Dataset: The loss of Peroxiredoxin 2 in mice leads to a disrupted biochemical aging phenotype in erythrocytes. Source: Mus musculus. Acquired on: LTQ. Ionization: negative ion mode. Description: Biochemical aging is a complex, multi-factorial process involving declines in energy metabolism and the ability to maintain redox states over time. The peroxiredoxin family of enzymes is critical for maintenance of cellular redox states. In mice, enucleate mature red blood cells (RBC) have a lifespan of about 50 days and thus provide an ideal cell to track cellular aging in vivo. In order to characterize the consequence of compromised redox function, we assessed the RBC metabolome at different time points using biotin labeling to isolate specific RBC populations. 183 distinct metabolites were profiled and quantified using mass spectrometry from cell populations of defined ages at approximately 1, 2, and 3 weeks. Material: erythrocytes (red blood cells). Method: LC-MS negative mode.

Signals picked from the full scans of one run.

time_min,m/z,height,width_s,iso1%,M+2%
4.02,440.9,3.4e3,5,-,-
4.02,374.2,2.0e3,2,-,-
4.02,415.5,1.9e3,7,-,-
4.02,564.5,1.8e3,3,-,-
4.02,414.2,1.7e3,4,-,-
4.03,215.1,7.1e3,2,-,-
4.03,467.8,4.0e3,3,-,-
4.03,252.2,3.9e3,3,-,-
4.03,432.5,3.8e3,2,36,-
4.03,188.2,3.8e3,30,-,-
4.03,262.3,3.6e3,2,-,-
4.03,524.6,3.0e3,2,-,-
4.03,342.8,2.5e3,5,-,-
4.03,585.7,2.5e3,2,-,-
4.03,431.0,2.4e3,2,-,-
4.03,343.8,2.3e3,4,-,-
4.03,367.5,2.3e3,4,-,-
4.03,502.5,2.2e3,10,-,-
4.03,402.8,2.1e3,2,-,-
4.03,617.3,2.0e3,2,-,-
4.03,478.9,1.9e3,3,-,-
4.03,812.5,1.9e3,5,-,-
4.03,687.0,1.8e3,4,-,-
4.03,650.6,1.6e3,5,-,-
4.03,321.8,1.6e3,5,-,-
4.03,399.6,1.5e3,3,-,-
4.03,508.5,1.5e3,5,-,-
4.03,618.5,1.5e3,6,-,-
4.03,203.1,1.3e4,2,-,-
4.03,313.3,6.6e3,7,-,-
4.03,259.0,6.4e3,4,-,-
4.03,221.1,6.2e3,2,-,-
4.03,270.3,5.5e3,2,-,-
4.03,244.3,5.4e3,2,-,-
4.03,217.1,3.8e3,4,-,-
4.03,333.4,3.6e3,4,-,-
4.03,392.7,2.8e3,3,-,-
4.03,482.6,2.8e3,4,-,-
4.03,803.9,2.7e3,2,-,-
4.03,588.6,2.7e3,3,-,-
4.03,384.7,2.6e3,3,-,-
4.03,484.7,2.3e3,3,-,-
4.03,520.5,2.1e3,3,-,-
4.03,428.6,2.1e3,4,-,-
4.03,453.4,1.9e3,3,-,-
4.03,358.0,1.8e3,3,-,-
4.03,559.4,1.7e3,2,-,-
4.03,306.2,1.7e3,2,-,-
4.03,573.6,1.7e3,3,-,-
4.03,519.3,1.6e3,3,-,-
4.04,316.0,1.0e4,2,-,-
4.04,218.1,8.6e3,3,-,-
4.04,202.6,7.8e3,2,-,-
4.04,231.0,4.1e3,5,-,-
4.04,587.8,3.5e3,2,-,-
4.04,538.2,3.0e3,2,-,-
4.04,309.2,2.7e3,14,-,-
4.04,247.9,2.6e3,4,-,-
4.04,345.5,2.4e3,3,-,-
4.04,273.1,2.3e3,3,-,-
4.04,474.3,2.2e3,3,-,-
4.04,477.4,1.9e3,3,-,-
4.04,511.3,1.9e3,3,-,-
4.04,642.1,1.9e3,4,-,-
4.04,707.2,1.6e3,4,-,-
4.04,461.8,1.5e3,4,-,-
4.04,485.3,1.5e3,6,-,-
4.05,219.1,1.4e4,2,-,-
4.05,220.0,1.1e4,3,-,-
4.05,194.3,6.0e3,2,-,-
4.05,412.8,4.3e3,2,-,-
4.05,330.4,4.1e3,1,-,-
4.05,395.9,3.5e3,2,-,-
4.05,439.9,2.9e3,4,-,-
4.05,497.1,2.5e3,3,-,-
4.05,665.0,2.5e3,2,-,-
4.05,568.5,2.1e3,2,-,-
4.05,555.9,1.9e3,5,-,-
4.05,290.4,1.9e3,1,-,-
4.05,435.3,1.9e3,2,-,-
4.05,421.5,1.8e3,6,-,-
4.05,372.4,4.2e3,4,-,-
4.05,454.4,2.4e3,6,35,-
4.05,629.0,2.2e3,4,-,-
4.05,418.7,2.2e3,8,-,-
4.05,417.7,2.2e3,3,-,-
4.05,365.3,2.0e3,3,-,-
4.05,478.6,2.0e3,9,-,-
4.05,631.8,1.9e3,2,-,-
4.05,340.6,1.9e3,2,-,-
4.05,346.2,1.9e3,2,-,-
4.05,427.8,1.7e3,2,-,-
4.05,560.0,1.6e3,3,-,-
4.05,443.1,1.5e3,2,-,-
4.06,398.7,2.4e3,2,-,-
4.06,518.8,2.3e3,4,-,-
4.06,664.3,2.1e3,3,-,-
4.06,246.3,2.0e3,4,-,-
4.06,355.4,1.7e3,2,-,-
4.06,375.1,1.6e3,4,-,-
4.06,423.8,1.6e3,5,-,-
4.07,301.9,1.2e4,4,-,-
4.07,285.3,4.1e3,18,-,-
4.07,606.2,3.2e3,4,-,-
4.07,329.8,2.9e3,2,-,-
4.07,732.0,2.1e3,3,-,-
4.07,380.3,1.5e3,2,-,-
4.08,261.0,2.6e3,3,-,-
4.08,648.3,2.4e3,4,56,-
4.08,627.3,1.7e3,4,-,-
4.08,429.1,1.6e3,3,-,-
4.08,254.5,1.3e4,19,-,-
4.08,398.2,2.5e3,3,-,-
4.08,333.8,2.3e3,3,-,-
4.08,456.1,1.8e3,4,-,-
4.08,390.7,1.7e3,7,-,-
4.09,587.8,6.3e3,3,-,-
4.09,275.1,2.0e3,4,-,-
4.09,473.7,1.9e3,2,-,-
4.09,287.1,1.9e3,3,-,-
4.10,301.5,9.0e3,4,-,-
4.10,626.5,2.9e3,4,-,-
4.10,268.3,2.1e3,7,-,-
4.10,345.9,1.9e3,4,-,-
4.10,524.1,1.8e3,3,-,-
4.10,342.2,1.7e3,4,-,-
4.10,369.2,1.6e3,3,-,-
4.10,395.2,1.6e3,5,-,-
4.10,397.3,1.5e3,3,-,-
4.10,731.4,1.5e3,2,-,-
4.10,301.0,6.0e3,9,-,-
4.10,202.1,2.5e3,3,-,-
4.10,110.2,2.0e3,4,-,-
4.11,413.1,1.5e3,2,-,-
4.12,328.0,2.7e3,4,-,-
4.12,326.5,2.5e3,4,-,-
4.12,545.5,1.7e3,5,-,-
4.12,381.1,1.6e3,7,-,-
4.12,450.3,1.5e3,7,-,-
4.13,417.2,2.8e3,16,-,-
4.13,342.7,2.8e3,2,-,-
4.13,513.3,2.1e3,4,-,-
4.13,415.5,1.9e3,2,-,-
4.13,379.1,1.7e3,3,-,-
4.13,574.8,1.6e3,3,-,-
4.13,471.2,1.5e3,8,-,-
4.13,816.4,1.5e3,3,-,-
4.13,316.2,2.9e3,3,-,-
4.13,368.5,1.9e3,5,-,-
4.13,387.6,1.8e3,6,-,-
4.13,476.5,1.7e3,8,-,-
4.13,463.6,1.6e3,13,-,-
4.14,174.3,3.1e3,8,-,-
4.14,234.2,2.0e3,6,-,-
4.14,446.7,2.0e3,6,-,-
4.14,490.5,1.9e3,3,-,-
4.14,477.1,1.9e3,2,-,-
4.14,337.1,1.8e3,4,-,-
4.14,384.7,1.7e3,2,-,-
4.14,424.8,1.6e3,4,-,-
4.14,492.9,1.6e3,5,-,-
4.14,556.5,1.5e3,2,-,-
4.15,328.4,3.8e3,7,-,-
4.15,370.4,2.4e3,7,-,-
4.15,340.6,2.4e3,9,-,-
4.15,353.3,2.3e3,5,-,-
4.15,321.5,2.2e3,4,-,-
4.15,623.9,2.0e3,2,-,-
4.15,621.4,1.7e3,4,-,-
4.15,260.0,1.5e3,6,-,-
4.15,687.7,1.5e3,3,-,-
4.15,483.9,1.5e3,4,-,-
4.16,122.4,1.5e4,5,-,-
4.16,333.7,3.1e3,3,-,-
4.16,128.3,2.8e3,13,-,-
4.16,400.2,2.0e3,7,-,-
4.16,451.8,1.9e3,9,-,-
4.16,391.4,1.7e3,2,-,-
4.16,496.6,1.7e3,2,-,-
4.16,396.0,2.1e3,7,-,-
4.16,457.8,1.6e3,4,-,-
4.16,434.0,1.6e3,7,-,-
4.16,530.8,1.5e3,5,-,-
4.16,448.7,1.5e3,4,-,-
4.16,382.1,1.5e3,4,-,-
4.16,657.3,1.5e3,3,-,-
4.17,162.1,7.9e3,4,-,-
4.17,313.2,5.8e3,4,-,-
4.17,322.6,2.6e3,11,-,-
4.17,374.4,2.2e3,2,-,-
4.17,463.8,2.1e3,3,-,-
4.17,474.4,1.6e3,8,-,-
4.18,228.3,4.6e3,7,-,-
4.18,485.8,2.1e3,3,-,-
4.18,142.2,2.1e3,11,-,-
4.18,452.7,1.5e3,7,-,-
4.19,373.7,3.3e3,2,-,-
4.19,314.3,3.3e3,7,-,-
4.19,524.6,2.7e3,4,-,-
4.19,252.6,2.3e3,4,-,-
4.19,432.7,2.3e3,9,-,-
4.19,357.6,2.0e3,4,-,-
4.19,406.5,1.7e3,4,-,-
4.19,547.1,1.5e3,4,-,-
4.19,287.0,2.1e3,4,-,-
4.19,441.7,1.9e3,5,-,-
4.19,426.7,1.6e3,6,-,-
4.19,454.4,1.6e3,3,-,-
4.20,237.2,3.0e3,3,-,-
4.20,458.9,1.7e3,3,-,-
4.20,476.1,1.6e3,4,-,-
4.20,354.8,1.6e3,4,-,-
4.21,273.0,3.5e3,4,-,-
4.21,330.5,3.1e3,10,-,-
4.21,460.8,2.2e3,6,-,-
4.21,612.6,2.2e3,2,-,-
4.21,477.2,1.7e3,2,-,-
4.21,348.1,1.6e3,3,-,-
4.21,344.0,1.6e3,6,-,-
4.22,372.1,2.6e3,10,-,-
4.22,416.9,2.4e3,4,-,-
4.22,455.8,1.9e3,9,-,-
4.22,344.8,1.8e3,6,-,-
4.22,275.2,1.8e3,6,-,-
4.22,413.4,1.6e3,4,-,-
4.22,348.9,1.5e3,5,-,-
4.22,502.2,3.9e3,6,-,-
4.22,388.7,1.9e3,4,-,-
4.22,378.6,1.8e3,7,-,-
4.22,496.8,1.7e3,4,-,-
4.22,451.2,1.6e3,4,-,-
4.23,197.1,6.3e3,4,-,-
4.23,242.4,4.6e3,3,-,-
4.23,216.2,2.4e3,15,-,-
4.23,437.1,2.0e3,4,-,-
4.23,422.9,2.0e3,4,-,-
4.23,562.6,2.0e3,2,53,-
4.23,501.6,1.9e3,3,-,-
4.23,659.3,1.5e3,6,-,-
4.23,482.4,1.5e3,3,-,-
4.24,484.7,2.1e3,3,-,-
4.24,375.9,2.0e3,3,-,-
4.24,587.4,1.8e3,4,-,-
4.24,428.9,1.5e3,7,-,-
4.24,358.5,1.5e3,5,-,-
4.24,685.0,1.5e3,7,-,-
4.25,300.3,3.0e3,11,-,-
4.25,272.2,2.3e3,4,-,-
4.25,414.4,2.2e3,6,-,-
4.25,502.9,1.9e3,8,-,-
4.25,427.6,1.5e3,7,-,-
4.25,444.9,1.5e3,2,-,-
4.25,704.0,1.5e3,3,-,-
4.25,250.8,8.1e3,32,-,-
4.25,407.1,2.4e3,2,-,-
4.25,359.1,1.8e3,2,-,-
4.26,337.5,2.2e3,3,-,-
4.26,710.3,2.0e3,3,-,-
4.26,476.1,2.0e3,2,-,-
4.26,564.6,1.8e3,7,-,-
4.26,308.4,1.7e3,5,-,-
4.26,437.8,1.7e3,7,-,-
4.26,387.2,1.6e3,4,-,-
4.26,474.1,1.6e3,2,-,-
4.26,429.8,1.6e3,6,-,-
4.27,329.9,2.3e3,3,-,-
4.27,324.2,2.0e3,2,-,-
4.27,729.9,1.9e3,4,-,-
4.27,618.6,1.9e3,5,-,-
4.27,302.5,1.8e3,10,-,-
4.27,477.3,1.5e3,10,-,-
4.27,468.1,1.5e3,3,-,-
4.28,418.5,4.3e3,8,-,-
4.28,333.5,3.9e3,16,-,-
4.28,355.1,2.2e3,3,-,-
4.28,412.4,2.1e3,7,-,-
4.28,436.8,2.0e3,9,-,-
4.28,445.7,1.9e3,9,-,-
4.28,481.6,1.9e3,7,-,-
4.28,266.3,1.6e3,3,-,-
4.28,326.8,5.3e3,2,-,-
4.28,272.6,3.1e3,8,-,-
4.28,275.0,2.6e3,30,-,-
4.28,504.6,1.9e3,3,-,-
4.28,670.1,1.9e3,5,-,-
4.28,411.8,1.8e3,8,-,-
4.28,629.7,1.7e3,5,-,-
4.28,503.5,1.6e3,5,-,-
4.29,267.1,4.2e3,18,-,-
4.29,191.2,3.3e3,9,-,-
4.29,315.8,2.0e3,6,-,-
4.29,323.3,1.9e3,8,-,-
4.29,429.5,1.8e3,1,-,-
4.29,430.7,1.7e3,3,-,-
4.29,389.1,1.6e3,4,-,-
4.29,375.3,1.5e3,2,-,-
4.30,394.2,3.6e3,2,-,-
4.30,395.4,2.4e3,3,-,-
4.30,398.7,2.2e3,8,-,-
4.30,357.8,1.8e3,10,-,-
4.31,329.4,3.6e3,3,-,-
4.31,369.3,2.1e3,3,-,-
4.31,416.3,2.1e3,6,-,-
4.31,234.1,1.8e3,4,-,-
4.31,565.7,1.7e3,4,-,-
4.31,127.2,7.6e3,6,-,-
4.31,372.7,4.7e3,22,-,-
4.31,370.2,2.3e3,6,-,-
4.31,362.4,1.6e3,3,-,-
4.31,377.6,1.6e3,4,-,-
4.31,366.5,1.5e3,7,-,-
4.32,195.1,5.8e3,28,-,-
4.32,330.5,3.2e3,5,-,-
4.32,222.1,3.0e3,5,-,-
4.32,258.6,2.9e3,4,-,-
4.32,525.5,2.6e3,3,-,-
4.32,397.3,2.3e3,7,-,-
4.32,289.0,1.9e3,10,-,-
4.32,382.8,1.7e3,11,-,-
4.32,518.3,1.6e3,1,-,-
4.33,338.6,5.3e3,9,-,-
4.33,273.0,3.9e3,4,-,-
4.33,345.2,3.4e3,5,-,-
4.33,523.8,2.8e3,4,-,-
4.33,462.5,2.7e3,3,-,-
4.33,598.2,2.0e3,4,-,-
4.33,413.6,1.9e3,5,-,-
4.33,398.1,1.8e3,4,-,-
4.33,641.3,1.8e3,2,-,-
4.33,609.2,1.5e3,2,-,-
4.34,356.5,3.6e3,2,-,-
4.34,343.0,2.8e3,2,-,-
4.34,348.8,1.9e3,4,-,-
4.34,307.3,1.8e3,21,-,-
4.34,585.9,1.6e3,4,-,-
4.34,568.7,1.5e3,5,-,-
4.34,238.2,2.1e3,10,-,-
4.34,415.3,1.8e3,3,-,-
4.34,583.7,1.8e3,2,-,-
4.34,442.5,1.7e3,5,-,-
4.34,419.4,1.5e3,14,-,-
4.34,375.0,1.5e3,2,-,-
4.35,261.2,6.4e3,3,-,-
4.35,476.4,2.8e3,2,-,-
4.35,301.3,2.8e3,4,-,-
4.35,262.3,2.5e3,3,-,-
4.35,618.4,2.5e3,5,-,-
4.35,226.2,2.5e3,16,-,-
4.35,238.4,2.1e3,5,-,-
4.35,287.3,1.8e3,4,-,-
4.35,528.7,1.7e3,3,-,-
4.35,479.0,1.7e3,3,-,-
4.35,395.8,1.6e3,5,-,-
4.36,308.7,3.6e3,4,-,-
4.36,456.3,2.5e3,4,-,-
4.36,302.6,2.3e3,6,-,-
4.36,340.5,2.3e3,5,-,-
4.36,110.3,2.1e3,4,-,-
4.36,543.0,1.8e3,2,-,-
4.36,460.5,1.8e3,5,-,-
4.37,225.1,7.2e3,12,-,-
4.37,250.3,4.4e3,2,-,-
4.37,248.2,3.4e3,3,-,-
4.37,399.4,2.5e3,4,-,-
4.37,573.4,2.2e3,3,-,-
4.37,955.5,2.1e3,3,-,-
4.37,341.8,1.6e3,2,-,-
4.37,461.9,2.3e3,10,-,-
4.37,541.7,1.8e3,4,-,-
4.37,558.4,1.7e3,3,-,-
4.37,586.5,1.6e3,6,-,-
4.37,639.9,1.6e3,4,-,-
4.37,394.6,1.5e3,8,-,-
4.38,329.3,5.6e3,2,-,-
4.38,316.6,5.6e3,5,-,-
4.38,270.3,4.6e3,4,-,-
4.38,196.1,2.9e3,12,-,-
4.38,363.1,2.2e3,13,-,-
4.38,368.8,2.0e3,4,-,-
4.38,793.4,1.9e3,4,-,-
4.38,252.2,1.8e3,2,-,-
4.38,354.7,1.7e3,12,-,-
4.38,407.7,1.5e3,7,-,-
4.39,259.1,4.3e3,4,-,-
4.39,396.6,2.5e3,4,-,-
4.39,431.8,2.3e3,6,-,-
4.40,313.1,4.8e3,3,-,-
4.40,325.9,2.6e3,4,-,-
4.40,400.2,2.5e3,8,-,-
4.40,345.1,2.4e3,3,-,-
4.40,448.9,2.1e3,7,-,-
4.40,504.3,1.7e3,5,-,-
4.40,328.6,5.6e3,4,-,-
4.40,374.8,3.7e3,2,-,-
4.40,568.3,2.2e3,4,-,-
4.40,300.3,2.0e3,12,-,-
4.40,381.0,1.9e3,6,-,-
4.40,335.8,1.8e3,4,-,-
4.40,376.0,1.8e3,2,-,-
4.40,797.1,1.7e3,3,-,-
